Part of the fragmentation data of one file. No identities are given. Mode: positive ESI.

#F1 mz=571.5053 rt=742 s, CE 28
strong (>30%): 571.5048

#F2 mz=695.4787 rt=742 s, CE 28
strong (>30%): 695.4769

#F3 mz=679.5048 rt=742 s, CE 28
strong (>30%): 679.5042
medium (5-30%): 678.4919

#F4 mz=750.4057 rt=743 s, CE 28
strong (>30%): 709.3782 710.3820
medium (5-30%): 693.3479 711.3787

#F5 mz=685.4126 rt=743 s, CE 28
strong (>30%): 685.4163

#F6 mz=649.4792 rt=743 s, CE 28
strong (>30%): 648.4572 649.4779

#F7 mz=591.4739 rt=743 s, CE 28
strong (>30%): 591.4735

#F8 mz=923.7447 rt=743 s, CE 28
strong (>30%): 923.7437
medium (5-30%): 922.7322

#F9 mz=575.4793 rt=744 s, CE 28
strong (>30%): 575.4888

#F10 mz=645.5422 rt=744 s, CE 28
strong (>30%): 644.5290 645.5406

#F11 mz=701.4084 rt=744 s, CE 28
strong (>30%): 701.4080
medium (5-30%): 701.5247

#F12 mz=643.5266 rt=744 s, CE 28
strong (>30%): 643.5256
weak (<5%): 71.5043

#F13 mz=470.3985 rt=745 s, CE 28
strong (>30%): 470.3983

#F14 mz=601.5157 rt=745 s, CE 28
strong (>30%): 601.5162
medium (5-30%): 66.8362

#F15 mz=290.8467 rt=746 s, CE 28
strong (>30%): 122.9244
medium (5-30%): 97.4315 206.8851

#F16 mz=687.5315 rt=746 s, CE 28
strong (>30%): 687.5323

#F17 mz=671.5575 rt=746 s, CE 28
strong (>30%): 671.5579
weak (<5%): 74.6189

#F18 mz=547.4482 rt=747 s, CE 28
strong (>30%): 547.4467

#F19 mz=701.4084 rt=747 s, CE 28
strong (>30%): 701.4077

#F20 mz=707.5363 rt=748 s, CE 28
strong (>30%): 707.5352

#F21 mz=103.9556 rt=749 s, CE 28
strong (>30%): 62.9294

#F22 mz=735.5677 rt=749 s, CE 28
strong (>30%): 735.5670
medium (5-30%): 734.5606

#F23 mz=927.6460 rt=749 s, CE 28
strong (>30%): 927.6398
medium (5-30%): 926.7564

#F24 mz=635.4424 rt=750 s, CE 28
strong (>30%): 635.4426

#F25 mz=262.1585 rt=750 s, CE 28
strong (>30%): 262.1224 262.1582

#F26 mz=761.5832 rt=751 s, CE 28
strong (>30%): 761.5829

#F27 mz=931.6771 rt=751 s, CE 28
strong (>30%): 931.6757
weak (<5%): 103.5222 103.6339

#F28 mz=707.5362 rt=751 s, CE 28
strong (>30%): 706.5364 707.5347

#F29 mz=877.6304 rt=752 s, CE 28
strong (>30%): 877.6284
medium (5-30%): 97.4327

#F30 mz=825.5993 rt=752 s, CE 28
strong (>30%): 825.5976
